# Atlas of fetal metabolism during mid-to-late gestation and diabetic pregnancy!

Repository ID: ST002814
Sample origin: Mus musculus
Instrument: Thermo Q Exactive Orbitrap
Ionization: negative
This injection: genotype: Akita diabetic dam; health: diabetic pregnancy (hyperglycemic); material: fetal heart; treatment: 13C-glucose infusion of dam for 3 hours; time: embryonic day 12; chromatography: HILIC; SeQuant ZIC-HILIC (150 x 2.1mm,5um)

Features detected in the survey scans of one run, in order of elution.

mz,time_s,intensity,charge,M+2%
160.076,1380,1.9e4,-,-
195.905,1380,1.7e4,-,-
485.133,1380,1.7e4,-,-
525.973,1380,1.5e4,-,-
499.149,1380,1.5e4,-,-
361.260,1380,1.3e4,-,-
133.991,1380,1.3e4,-,-
207.050,1380,1.1e4,-,-
233.924,1380,1.0e4,-,-
107.933,1380,9.4e3,-,-
232.924,1383,8.1e4,-,-
194.939,1383,3.1e4,-,-
233.191,1383,2.7e4,-,-
133.065,1383,2.5e4,-,-
105.935,1383,2.2e4,-,-
313.931,1383,1.5e4,-,-
329.288,1383,1.4e4,-,-
444.198,1383,1.2e4,-,-
251.040,1383,1.1e4,-,-
219.210,1383,1.1e4,-,-
167.081,1383,1.1e4,-,-
195.102,1383,1.1e4,-,-
219.139,1383,1.1e4,-,-
183.028,1387,4.7e4,-,-
235.953,1387,4.7e4,-,-
248.973,1387,3.1e4,-,-
163.112,1387,2.6e4,-,-
208.934,1387,2.4e4,-,-
116.933,1387,2.3e4,-,-
167.118,1387,2.0e4,-,-
127.947,1387,1.4e4,-,-
158.911,1387,1.3e4,-,-
95.002,1387,1.2e4,-,-
118.008,1387,9.6e3,-,-
224.930,1387,9.6e3,-,-
184.937,1390,3.3e4,-,-
166.060,1390,1.4e4,-,-
420.854,1390,1.2e4,-,-
458.838,1390,1.2e4,-,-
310.902,1390,1.2e4,-,-
